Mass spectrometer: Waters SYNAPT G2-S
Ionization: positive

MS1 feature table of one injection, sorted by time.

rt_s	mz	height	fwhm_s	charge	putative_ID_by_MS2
99	160.0758	3.3e3	16	-
103	136.0620	1.0e4	16	-
103	268.1040	8.4e3	25	-
103	151.9226	4.1e3	65	-
103	192.9486	2.2e3	53	-
103	181.9330	2.2e3	48	-
107	188.0709	2.3e4	41	1
107	146.0605	1.1e4	41	-
107	144.0811	3.9e3	36	1
111	153.0412	1.0e4	16	-
111	307.0651	2.8e3	25	-
116	120.0812	5.1e5	15	-
116	103.0545	5.4e4	15	-
116	166.0865	3.6e4	20	-	Phenylalanine, C9H11NO2 [M+H]+
116	173.0788	4.6e3	15	-
116	107.0494	1.8e3	25	-
119	136.0620	3.8e4	17	-	C5H6N5+
119	245.0995	6.9e3	15	-
119	155.0028	3.7e3	17	-
119	317.2149	2.7e3	28	-
119	190.0449	2.3e3	12	-
123	217.1047	1.3e4	33	-
123	229.1550	4.1e3	20	-
123	116.0710	2.8e3	20	-
123	202.1074	2.7e3	12	-
123	136.9314	2.2e3	15	-
127	188.0710	2.1e5	17	-
127	146.0604	9.6e4	17	-
127	144.0810	3.4e4	17	-
127	118.0655	2.9e4	17	-
127	261.1304	1.8e4	32	-
127	170.0605	1.4e4	25	-
127	133.0764	7.3e3	25	-
127	157.0839	4.4e3	17	-
127	130.0655	3.5e3	17	-
131	305.1571	3.9e4	20	-
131	195.0364	3.7e4	13	-
131	316.2114	1.4e4	28	-
131	116.9684	1.1e4	13	-
131	193.1374	2.8e3	12	-
131	231.1200	2.6e3	32	-
131	263.1380	2.3e3	25	-
131	217.1037	1.8e3	24	-
136	275.1459	4.1e3	17	-
144	213.1098	1.7e3	20	-
148	179.0642	1.1e4	17	-
148	215.1253	7.0e3	17	1
176	218.0770	2.5e3	25	-
184	225.1095	3.2e3	28	-
184	416.2270	1.7e3	16	-
212	239.0888	3.8e3	16	-
215	113.9640	1.1e4	377	-
215	273.1670	4.8e3	20	1
215	229.1415	2.4e3	33	-
220	165.0487	2.7e3	16	-
220	141.9590	1.8e3	339	-
252	241.0683	7.3e3	12	-
256	185.1151	1.3e4	15	-
260	755.3662	2.2e3	16	2
268	126.9719	2.3e3	282	-
280	158.9618	2.1e3	290	-
280	309.9370	1.8e3	177	-
285	268.9104	8.0e3	293	-
285	151.9227	3.5e3	233	-
291	250.9000	2.6e3	290	-
300	117.9351	2.1e3	315	-
308	229.1414	5.1e3	16	1
313	218.9282	3.4e3	302	-
316	137.9878	1.1e4	310	-
316	114.9714	2.0e3	254	-
319	190.9334	9.8e3	310	-
324	245.8945	3.9e3	285	-
324	290.8583	2.1e3	245	-
328	195.9123	1.0e4	297	-
328	208.9440	4.0e3	285	-
328	236.9389	3.1e3	240	-
336	755.3672	2.7e3	16	2
336	755.6192	2.3e3	16	-
341	167.9175	3.5e3	298	-
341	191.9406	3.4e3	310	-
344	233.0784	5.9e3	16	-
348	715.0357	1.7e3	28	-
376	813.5743	4.6e3	21	-
376	849.7398	3.9e3	17	-
376	813.5297	2.0e3	42	-
385	703.5697	2.8e3	45	1
389	756.5499	6.3e3	38	1
389	478.3277	6.3e3	26	1
389	762.5017	4.8e3	34	1
389	780.5492	4.7e3	42	1
389	739.5064	2.8e3	52	-
389	703.5734	2.7e3	29	1
389	778.5346	2.0e3	38	-
393	806.5668	3.7e4	34	1	PC 38:6, C46H80NO8P [M+H]+
393	740.5197	2.4e4	63	1	PE 36:4, C41H74NO8P [M+H]+
393	828.5487	1.3e4	26	1
393	832.5814	7.7e3	38	1
393	758.5661	5.2e3	52	-
393	804.5497	4.8e3	29	1
393	315.1774	3.3e3	12	-
393	789.5216	2.2e3	42	-
398	480.2767	4.6e5	12	1
398	462.2663	2.3e5	16	1
398	538.2793	2.0e5	16	1
398	554.2448	5.6e4	16	1
398	560.2608	4.1e4	16	1
398	337.2520	2.7e4	16	-
398	569.2090	2.4e4	12	-
398	520.2687	2.1e4	16	-
398	574.2141	7.8e3	12	-
398	551.1984	7.4e3	12	-
398	743.5377	6.4e3	38	-
398	599.5010	4.9e3	59	1
398	735.5705	3.2e3	47	-
398	626.5198	2.2e3	93	-
402	498.2868	1.2e5	12	1
402	355.2624	1.6e4	17	1
402	450.2659	1.2e4	12	-
402	126.0222	9.0e3	12	-
402	209.1326	1.7e3	17	-
405	536.2630	4.9e4	21	1
405	478.2607	2.6e4	21	1
405	558.2450	1.4e4	25	-
405	460.2502	1.2e4	21	1
405	514.2815	1.1e4	21	-
405	770.5568	3.5e3	25	-
405	276.6005	1.9e3	29	-
405	415.7516	1.7e3	45	-
410	496.2712	7.9e4	21	1	C26H42NO6S+
410	568.1982	3.9e3	17	-
414	341.2474	2.6e4	29	-
414	518.2528	1.4e4	17	1
414	513.3167	8.5e3	17	-
414	503.2981	4.9e3	26	-
414	718.5333	2.6e3	17	-
419	447.2706	1.3e4	38	-
419	371.2577	1.0e4	17	-
419	673.3514	8.4e3	21	-
419	389.2681	6.6e3	17	-
419	335.2364	5.0e3	26	-
423	461.2888	2.5e4	17	-
423	213.1463	1.0e4	17	-
428	355.2629	1.7e5	21	1
428	373.2733	6.9e4	21	-
428	430.2947	5.7e3	29	-
428	407.2032	4.4e3	50	-
428	293.1719	2.3e3	45	-
428	405.2614	1.8e3	47	-
431	261.1099	1.8e4	21	-
431	671.3383	8.5e3	33	1
431	471.3095	6.8e3	30	-
431	405.1879	6.6e3	17	-
431	475.3381	6.5e3	21	-
431	562.2644	3.2e3	30	-
431	435.2878	2.5e3	47	-
435	391.2842	5.6e4	12	-	C24H39O4+
435	337.2525	5.4e4	38	1
435	221.1151	2.4e4	21	-
435	489.3200	1.7e4	16	1
435	511.3016	1.6e4	16	1
435	244.6378	1.4e4	16	-
435	391.2085	1.4e4	16	-
435	513.3172	1.3e4	21	-
435	818.5823	5.6e3	17	-
435	487.3028	4.6e3	42	1
435	425.3045	4.2e3	16	-
435	811.6064	3.3e3	37	-
435	409.3097	3.3e3	30	-
435	469.2928	3.2e3	42	-
435	427.3197	3.2e3	55	-
435	397.2568	2.9e3	21	-
435	423.1989	2.5e3	25	-
435	509.2859	2.5e3	35	-
435	407.2934	2.1e3	50	-
435	538.2488	1.7e3	38	-
440	464.2792	4.4e4	30	1
440	181.1226	3.9e4	14	-
440	375.2139	1.2e4	25	1
440	522.2836	8.5e3	26	1
440	263.1641	7.4e3	17	-
440	544.2666	3.5e3	26	-
440	309.2035	3.2e3	26	-
440	369.2418	3.0e3	33	-
440	203.1434	2.2e3	42	-
440	361.1994	1.9e3	17	-
444	429.2603	1.3e5	21	1
444	551.1984	5.7e3	30	1
444	359.2188	4.2e3	21	-
444	291.1570	3.3e3	37	-
444	453.2984	3.2e3	38	-
444	483.2743	2.8e3	38	-
449	462.2663	3.5e5	30	1
449	480.2767	1.2e5	30	1
449	218.1542	1.0e5	17	-
449	538.2792	8.5e4	30	1
449	498.2871	4.3e4	30	1
449	560.2613	3.6e4	30	1
449	554.2456	3.2e4	30	1
449	572.2171	1.9e4	30	1
449	520.2687	1.5e4	33	1
